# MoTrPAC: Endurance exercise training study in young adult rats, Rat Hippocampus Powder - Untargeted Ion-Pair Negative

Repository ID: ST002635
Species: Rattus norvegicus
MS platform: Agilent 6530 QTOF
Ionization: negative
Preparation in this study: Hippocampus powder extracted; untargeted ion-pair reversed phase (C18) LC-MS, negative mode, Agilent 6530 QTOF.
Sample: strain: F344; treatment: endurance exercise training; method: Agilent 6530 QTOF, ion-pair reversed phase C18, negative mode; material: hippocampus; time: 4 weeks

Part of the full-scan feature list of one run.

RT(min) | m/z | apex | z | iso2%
2.38 | 402.159 | 4.4e3 | - | -
2.38 | 512.227 | 3.9e3 | 1 | -
2.38 | 518.246 | 3.4e3 | - | -
2.38 | 589.319 | 3.4e3 | - | -
2.38 | 643.175 | 3.3e3 | - | -
2.38 | 512.080 | 3.2e3 | - | -
2.38 | 702.294 | 3.1e3 | 1 | -
2.38 | 696.276 | 3.0e3 | 1 | -
2.38 | 594.229 | 3.0e3 | - | -
2.38 | 714.247 | 2.9e3 | - | -
2.38 | 555.235 | 2.7e3 | - | -
2.38 | 289.185 | 2.3e3 | - | -
2.38 | 567.191 | 2.2e3 | - | -
2.38 | 665.303 | 2.0e3 | - | -
2.38 | 565.181 | 2.0e3 | - | -
2.38 | 117.929 | 1.9e3 | - | -
2.38 | 583.300 | 1.9e3 | - | -
2.38 | 490.097 | 1.8e3 | - | -
2.38 | 796.247 | 1.7e3 | - | -
2.38 | 747.307 | 1.6e3 | - | -
2.38 | 676.233 | 1.6e3 | - | -
2.38 | 560.150 | 1.5e3 | - | -
2.38 | 536.219 | 1.4e3 | - | -
2.38 | 694.203 | 1.4e3 | - | -
2.38 | 742.396 | 1.4e3 | - | -
2.38 | 708.313 | 1.4e3 | - | -
2.38 | 716.244 | 1.4e3 | - | -
2.38 | 111.020 | 1.4e3 | - | -
2.38 | 683.270 | 1.3e3 | - | -
2.38 | 618.224 | 1.2e3 | - | -
2.38 | 656.172 | 1.2e3 | - | -
2.38 | 815.269 | 1.2e3 | - | -
2.38 | 802.270 | 1.2e3 | - | -
2.38 | 784.294 | 1.2e3 | - | -
2.38 | 377.122 | 1.2e3 | - | -
2.38 | 436.095 | 1.2e3 | - | -
2.38 | 547.148 | 1.1e3 | - | -
2.38 | 682.255 | 1.1e3 | - | -
2.38 | 949.327 | 1.1e3 | - | -
2.38 | 753.327 | 1.1e3 | - | -
2.38 | 807.178 | 1.0e3 | - | -
2.40 | 625.201 | 3.5e3 | 1 | -
2.40 | 447.172 | 3.1e3 | - | -
2.40 | 631.220 | 2.8e3 | 1 | -
2.40 | 130.088 | 2.5e3 | - | -
2.40 | 558.164 | 2.5e3 | - | -
2.40 | 494.108 | 2.0e3 | - | -
2.40 | 543.199 | 1.9e3 | - | -
2.40 | 720.267 | 1.8e3 | - | -
2.40 | 530.198 | 1.7e3 | - | -
2.40 | 564.181 | 1.7e3 | - | -
2.40 | 855.370 | 1.6e3 | - | -
2.40 | 536.060 | 1.6e3 | - | -
2.40 | 778.280 | 1.4e3 | - | -
2.40 | 524.265 | 1.4e3 | - | -
2.40 | 776.208 | 1.3e3 | - | -
2.40 | 770.183 | 1.1e3 | - | -
2.40 | 705.130 | 1.1e3 | - | -
2.40 | 606.183 | 1.1e3 | - | -
2.40 | 648.187 | 1.1e3 | - | -
2.40 | 200.057 | 1.0e3 | - | -
2.40 | 532.192 | 1.0e3 | - | -
2.42 | 430.077 | 3.9e3 | - | -
2.42 | 359.150 | 3.5e3 | - | -
2.42 | 487.090 | 1.9e3 | - | -
2.42 | 543.127 | 1.6e3 | - | -
2.42 | 559.165 | 1.6e3 | - | -
2.42 | 514.075 | 1.5e3 | - | -
2.42 | 569.188 | 1.4e3 | - | -
2.42 | 517.139 | 1.4e3 | - | -
2.42 | 523.055 | 1.3e3 | - | -
2.42 | 683.121 | 1.3e3 | - | -
2.42 | 738.174 | 1.2e3 | - | -
2.42 | 637.240 | 1.2e3 | - | -
2.42 | 688.185 | 1.2e3 | - | -
2.42 | 653.199 | 1.1e3 | - | -
2.42 | 719.260 | 1.0e3 | - | -
2.42 | 640.165 | 1.0e3 | - | -
2.42 | 831.226 | 1.0e3 | - | -
2.42 | 687.155 | 1.0e3 | - | -
2.43 | 478.142 | 4.4e3 | - | -
2.43 | 509.114 | 4.2e3 | - | -
2.43 | 441.153 | 2.9e3 | - | -
2.43 | 662.187 | 2.8e3 | 1 | -
2.43 | 572.100 | 2.2e3 | - | -
2.43 | 541.128 | 2.1e3 | - | -
2.43 | 529.176 | 1.9e3 | - | -
2.43 | 132.924 | 1.7e3 | - | -
2.43 | 674.141 | 1.7e3 | - | -
2.43 | 110.025 | 1.6e3 | - | -
2.43 | 744.189 | 1.3e3 | - | -
2.43 | 464.038 | 1.1e3 | - | -
2.43 | 118.928 | 1.0e3 | - | -
2.43 | 646.176 | 1.0e3 | - | -
2.45 | 576.110 | 2.7e3 | - | -
2.45 | 591.117 | 2.0e3 | - | -
2.45 | 528.069 | 1.5e3 | - | -
2.45 | 545.045 | 1.5e3 | - | -
2.45 | 416.016 | 1.4e3 | - | -
2.45 | 412.112 | 1.4e3 | - | -
2.45 | 696.125 | 1.3e3 | - | -
2.45 | 288.077 | 1.2e3 | - | -
2.45 | 569.093 | 1.0e3 | - | -
2.45 | 325.985 | 1.0e3 | - | -
2.47 | 441.006 | 3.4e3 | - | -
2.47 | 472.125 | 3.4e3 | - | -
2.47 | 554.128 | 3.3e3 | - | -
2.47 | 360.999 | 3.0e3 | - | -
2.47 | 325.065 | 3.0e3 | - | -
2.47 | 540.045 | 2.6e3 | - | -
2.47 | 543.053 | 2.6e3 | - | -
2.47 | 647.183 | 2.3e3 | - | -
2.47 | 588.066 | 1.7e3 | - | -
2.47 | 610.069 | 1.6e3 | - | -
2.47 | 407.068 | 1.5e3 | - | -
2.47 | 432.073 | 1.3e3 | - | -
2.47 | 725.176 | 1.3e3 | - | -
2.47 | 585.100 | 1.3e3 | - | -
2.47 | 559.040 | 1.1e3 | - | -
2.47 | 458.102 | 1.1e3 | - | -
2.47 | 378.118 | 1.1e3 | - | -
2.47 | 591.073 | 9.8e2 | - | -
2.48 | 505.037 | 2.9e3 | - | -
2.48 | 370.080 | 1.9e3 | - | -
2.48 | 560.145 | 1.8e3 | - | -
2.48 | 99.926 | 1.6e3 | - | -
2.48 | 500.126 | 1.5e3 | - | -
2.48 | 516.991 | 1.3e3 | - | -
2.48 | 565.033 | 1.3e3 | - | -
2.48 | 382.981 | 1.3e3 | - | -
2.48 | 540.101 | 1.3e3 | - | -
2.48 | 510.116 | 1.1e3 | - | -
2.48 | 618.061 | 1.1e3 | - | -
2.48 | 634.057 | 1.1e3 | - | -
2.48 | 594.083 | 1.0e3 | - | -
2.50 | 130.944 | 3.5e3 | - | -
2.50 | 423.034 | 3.2e3 | - | -
2.50 | 401.052 | 3.0e3 | - | -
2.50 | 552.058 | 1.9e3 | - | -
2.50 | 1079.940 | 1.2e3 | - | -
2.50 | 100.934 | 1.2e3 | - | -
2.52 | 483.054 | 1.9e3 | - | -
2.52 | 523.009 | 1.6e3 | - | -
2.52 | 692.055 | 1.6e3 | - | -
2.52 | 347.048 | 1.3e3 | - | -
2.52 | 581.019 | 1.2e3 | - | -
2.52 | 1040.041 | 1.1e3 | - | -
2.52 | 518.987 | 1.0e3 | - | -
2.53 | 134.048 | 2.0e3 | - | -
2.53 | 710.043 | 1.1e3 | - | -
2.53 | 630.030 | 1.1e3 | - | -
2.53 | 634.063 | 1.0e3 | - | -
2.55 | 658.944 | 1.2e3 | - | -
2.55 | 562.985 | 1.1e3 | - | -
2.55 | 716.939 | 1.0e3 | - | -
2.57 | 628.042 | 1.9e3 | - | -
2.57 | 714.957 | 1.1e3 | - | -
2.57 | 734.929 | 1.1e3 | - | -
2.57 | 587.042 | 1.1e3 | - | -
2.58 | 480.985 | 2.0e3 | - | -
2.58 | 650.931 | 1.0e3 | - | -
2.58 | 632.953 | 9.8e2 | - | -
2.60 | 463.012 | 2.4e3 | - | -
2.60 | 638.971 | 2.0e3 | - | -
2.60 | 720.974 | 1.4e3 | - | -
2.60 | 640.968 | 1.3e3 | - | -
2.60 | 398.982 | 1.1e3 | - | -
2.61 | 158.940 | 3.8e3 | - | -
2.61 | 556.971 | 3.1e3 | - | -
2.61 | 474.967 | 1.7e3 | - | -
2.61 | 381.009 | 1.6e3 | - | -
2.61 | 620.999 | 1.6e3 | - | -
2.61 | 234.976 | 1.4e3 | - | -
2.61 | 545.014 | 1.3e3 | - | -
2.63 | 576.942 | 1.1e3 | - | -
2.65 | 538.995 | 2.0e3 | - | -
2.65 | 456.996 | 1.5e3 | - | -
2.65 | 616.928 | 1.2e3 | - | -
2.65 | 482.980 | 1.2e3 | - | -
2.65 | 580.985 | 1.1e3 | - | -
2.66 | 217.003 | 2.3e3 | - | -
2.66 | 510.935 | 1.3e3 | - | -
2.68 | 598.957 | 1.3e3 | - | -
2.68 | 592.938 | 1.2e3 | - | -
2.68 | 505.003 | 1.1e3 | - | -
2.70 | 982.020 | 1.4e3 | - | -
2.70 | 534.919 | 1.1e3 | - | -
2.71 | 299.006 | 1.6e3 | - | -
2.71 | 498.984 | 1.3e3 | - | -
2.71 | 732.929 | 9.6e2 | - | -
2.78 | 216.854 | 2.7e3 | - | -
2.78 | 550.886 | 1.1e3 | - | -
2.88 | 982.007 | 1.7e3 | - | -
3.00 | 129.061 | 1.0e3 | - | -
3.11 | 656.944 | 1.2e3 | - | -
3.16 | 158.940 | 4.1e3 | - | -
3.18 | 616.920 | 1.1e3 | - | -
3.20 | 498.982 | 1.6e3 | - | -
3.20 | 217.854 | 1.3e3 | - | -
3.20 | 504.999 | 1.0e3 | - | -
3.21 | 217.003 | 2.1e3 | - | -
3.26 | 130.945 | 1.9e3 | - | -
3.26 | 638.970 | 9.9e2 | - | -
3.28 | 574.948 | 1.3e3 | - | -
3.28 | 422.998 | 1.2e3 | - | -
3.30 | 598.956 | 1.1e3 | - | -
3.31 | 480.985 | 1.5e3 | - | -
3.31 | 463.010 | 1.1e3 | - | -
3.33 | 299.006 | 1.3e3 | - | -
3.38 | 1038.933 | 1.7e3 | - | -
3.38 | 1079.942 | 1.3e3 | - | -
3.40 | 1051.945 | 1.2e3 | - | -
3.40 | 529.923 | 1.2e3 | - | -
3.45 | 516.956 | 1.4e3 | - | -
3.45 | 656.948 | 1.0e3 | - | -
3.45 | 141.017 | 9.7e2 | - | -
3.46 | 234.976 | 1.2e3 | - | -
3.50 | 102.976 | 1.2e3 | - | -
3.53 | 134.895 | 1.1e3 | - | -
3.58 | 315.081 | 3.3e3 | - | -
3.60 | 516.047 | 1.1e3 | - | -
3.63 | 184.972 | 3.5e3 | - | -
3.63 | 181.977 | 1.9e3 | - | -
3.63 | 243.976 | 1.8e3 | - | -
3.63 | 247.973 | 1.4e3 | - | -
3.63 | 202.982 | 9.9e2 | - | -
3.65 | 349.019 | 1.7e3 | 1 | -
3.65 | 678.063 | 1.2e3 | - | -
3.66 | 227.961 | 3.6e3 | - | -
3.68 | 133.924 | 1.2e3 | - | -
3.70 | 216.962 | 1.8e3 | - | -
3.70 | 185.972 | 1.3e3 | - | -
3.70 | 535.154 | 1.2e3 | - | -
3.71 | 617.099 | 1.1e3 | - | -
3.73 | 293.099 | 1.3e3 | - | -
3.73 | 478.099 | 1.3e3 | - | -
3.73 | 165.960 | 1.2e3 | - | -
3.75 | 1067.047 | 1.1e3 | - | -
3.76 | 415.130 | 2.1e3 | 1 | -
3.76 | 98.025 | 1.3e3 | - | -
3.80 | 267.074 | 2.1e3 | - | -
3.85 | 436.109 | 1.7e3 | - | -
3.86 | 515.045 | 1.9e3 | - | -
3.86 | 346.013 | 1.2e3 | - | -
3.86 | 467.037 | 1.1e3 | - | -
3.91 | 700.045 | 1.3e3 | - | -
3.96 | 337.062 | 1.8e3 | - | -
3.96 | 516.049 | 1.1e3 | - | -
3.96 | 537.028 | 1.0e3 | - | -
3.98 | 701.048 | 1.1e3 | - | -
3.98 | 1112.004 | 9.7e2 | - | -
3.98 | 538.030 | 9.6e2 | - | -
4.00 | 722.028 | 1.5e3 | - | -
4.00 | 891.063 | 1.2e3 | - | -
4.01 | 353.028 | 1.4e3 | - | -
4.03 | 429.137 | 1.5e3 | - | -
4.03 | 522.063 | 1.4e3 | - | -
4.06 | 1079.940 | 1.3e3 | 1 | -
4.11 | 158.939 | 3.4e3 | - | -
4.13 | 216.854 | 1.3e3 | - | -
4.14 | 102.976 | 1.1e3 | - | -
4.16 | 199.851 | 1.2e3 | - | -
4.21 | 592.126 | 9.8e2 | - | -
4.23 | 698.214 | 1.4e3 | - | -
4.23 | 602.073 | 9.7e2 | - | -
4.24 | 415.122 | 2.0e3 | - | -
4.24 | 636.967 | 9.7e2 | - | -
4.26 | 125.966 | 3.8e3 | - | -
4.26 | 601.073 | 1.5e3 | - | -
4.26 | 437.055 | 1.3e3 | - | -
4.26 | 586.105 | 1.2e3 | - | -
4.28 | 320.987 | 2.7e3 | 1 | 32
4.28 | 318.986 | 1.6e3 | - | -
4.28 | 144.976 | 1.5e3 | - | -
4.28 | 622.002 | 1.5e3 | 1 | -
4.29 | 100.934 | 3.7e3 | - | -
4.29 | 317.981 | 1.8e3 | - | -
4.29 | 442.068 | 1.3e3 | - | -
4.29 | 643.983 | 1.3e3 | 1 | -
4.29 | 133.924 | 1.2e3 | - | -
4.29 | 473.000 | 1.0e3 | - | -
4.31 | 436.053 | 4.1e3 | - | -
4.33 | 88.041 | 1.2e3 | - | -
4.33 | 607.035 | 9.7e2 | - | -
4.34 | 940.000 | 1.9e3 | - | -
4.36 | 966.002 | 4.3e3 | 1 | -
4.36 | 957.969 | 4.1e3 | - | -
4.36 | 1023.976 | 3.4e3 | - | -
4.36 | 805.989 | 2.4e3 | - | -
4.36 | 1035.935 | 1.0e3 | - | -
4.46 | 498.173 | 2.3e3 | 1 | -
4.48 | 365.136 | 2.0e3 | 1 | -
4.53 | 216.854 | 1.5e3 | - | -
4.54 | 194.906 | 1.4e3 | - | -
4.58 | 234.977 | 1.2e3 | - | -
4.63 | 118.925 | 1.7e3 | - | -
4.63 | 422.038 | 1.1e3 | - | -
4.64 | 199.851 | 1.7e3 | - | -
4.66 | 442.083 | 1.4e3 | - | -
4.68 | 164.073 | 1.4e3 | - | -
4.68 | 404.064 | 1.3e3 | - | -
4.68 | 351.133 | 1.2e3 | - | -
4.71 | 580.026 | 1.1e3 | - | -
4.71 | 1040.039 | 1.1e3 | - | -
4.74 | 427.119 | 1.2e3 | - | -
4.74 | 365.920 | 1.1e3 | - | -
4.78 | 652.179 | 1.5e3 | - | -
4.81 | 529.925 | 1.4e3 | - | -
4.83 | 620.138 | 1.1e3 | - | -
4.86 | 488.103 | 2.5e3 | - | -
4.89 | 569.102 | 4.1e3 | 1 | -
4.89 | 603.042 | 1.5e3 | 1 | -
4.89 | 634.152 | 1.5e3 | - | -
4.91 | 428.027 | 4.2e3 | - | -
4.91 | 975.208 | 3.0e3 | 1 | -
4.91 | 141.018 | 1.7e3 | - | -
4.91 | 627.017 | 1.3e3 | - | -
4.91 | 660.054 | 1.1e3 | - | -
4.93 | 645.089 | 2.0e3 | - | -
4.93 | 997.188 | 1.6e3 | 1 | -
4.94 | 130.945 | 2.1e3 | - | -
4.94 | 651.105 | 1.0e3 | - | -
4.96 | 727.091 | 1.2e3 | - | -
5.01 | 132.924 | 1.1e3 | - | -
5.03 | 217.003 | 1.8e3 | - | -
5.04 | 159.941 | 1.1e3 | - | -
5.13 | 425.081 | 1.9e3 | - | -
5.14 | 429.950 | 9.8e2 | - | -
5.18 | 933.159 | 1.0e3 | - | -
5.21 | 543.019 | 1.5e3 | 1 | -
5.23 | 557.986 | 1.6e3 | - | -
5.23 | 134.895 | 1.3e3 | - | -
5.23 | 558.990 | 1.1e3 | - | -
5.24 | 891.113 | 3.6e3 | 1 | -
5.24 | 234.976 | 1.6e3 | - | -
5.24 | 447.922 | 9.7e2 | - | -
5.26 | 544.979 | 2.5e3 | 1 | -
5.26 | 467.034 | 1.7e3 | - | -
5.28 | 913.094 | 1.3e3 | - | -
5.28 | 159.940 | 1.0e3 | - | -
5.28 | 625.026 | 9.9e2 | - | -
5.33 | 435.965 | 9.8e2 | - | -
5.34 | 779.120 | 1.7e3 | - | -
5.36 | 667.125 | 1.9e3 | - | -
5.38 | 102.976 | 2.8e3 | - | -
5.38 | 415.062 | 1.2e3 | - | -
5.44 | 241.012 | 1.7e3 | - | -
5.46 | 135.030 | 1.4e3 | - | -
5.49 | 210.045 | 1.8e3 | - | -
5.49 | 433.038 | 1.4e3 | - | -
5.53 | 435.959 | 4.2e3 | 1 | -
5.53 | 595.934 | 2.3e3 | - | -
5.53 | 517.976 | 2.1e3 | - | -
5.53 | 449.974 | 1.3e3 | - | -
5.54 | 547.084 | 3.9e3 | - | -
5.54 | 469.036 | 2.0e3 | - | -
5.54 | 569.065 | 1.9e3 | - | -
5.56 | 465.065 | 2.8e3 | - | -
5.56 | 628.884 | 1.7e3 | - | -
5.56 | 728.909 | 1.1e3 | - | -
5.58 | 189.004 | 3.2e3 | - | -
5.58 | 142.999 | 3.2e3 | - | -
5.58 | 347.025 | 2.0e3 | - | -
5.58 | 696.971 | 1.3e3 | - | -
5.58 | 369.009 | 1.1e3 | - | -
5.59 | 449.070 | 3.4e3 | - | -
5.59 | 417.947 | 2.3e3 | - | -
5.59 | 499.967 | 1.7e3 | - | -
5.59 | 365.036 | 1.3e3 | - | -
5.59 | 304.077 | 9.9e2 | - | -
5.61 | 117.020 | 1.8e3 | - | -
5.61 | 630.898 | 1.8e3 | 1 | -
5.61 | 401.954 | 1.2e3 | - | -
5.61 | 575.967 | 1.1e3 | - | -
5.61 | 89.025 | 1.0e3 | - | -
5.61 | 730.922 | 1.0e3 | - | -
5.61 | 447.014 | 1.0e3 | - | -
5.63 | 419.963 | 1.1e3 | - | -
5.64 | 596.943 | 2.7e3 | 1 | -
5.64 | 59.014 | 1.5e3 | - | -
5.64 | 830.926 | 1.3e3 | - | -
5.64 | 563.019 | 1.1e3 | - | -
5.64 | 828.914 | 1.0e3 | 1 | -
5.66 | 632.912 | 1.6e3 | 1 | -
5.66 | 373.040 | 1.1e3 | - | -
5.66 | 897.993 | 1.1e3 | - | -
5.66 | 737.957 | 1.0e3 | - | -
5.68 | 99.009 | 2.3e3 | - | -
5.68 | 351.057 | 1.8e3 | - | -
5.68 | 723.975 | 1.8e3 | 1 | -
5.68 | 895.980 | 1.4e3 | 1 | -
5.69 | 115.004 | 2.3e3 | - | -
5.71 | 129.020 | 3.7e3 | - | -
5.71 | 87.009 | 3.5e3 | - | -
5.71 | 112.988 | 2.6e3 | - | -
5.71 | 135.048 | 1.6e3 | - | -
5.71 | 57.036 | 1.3e3 | - | -
5.72 | 738.201 | 2.9e3 | 1 | -
5.72 | 422.928 | 1.7e3 | - | -
5.72 | 690.024 | 1.6e3 | 1 | -
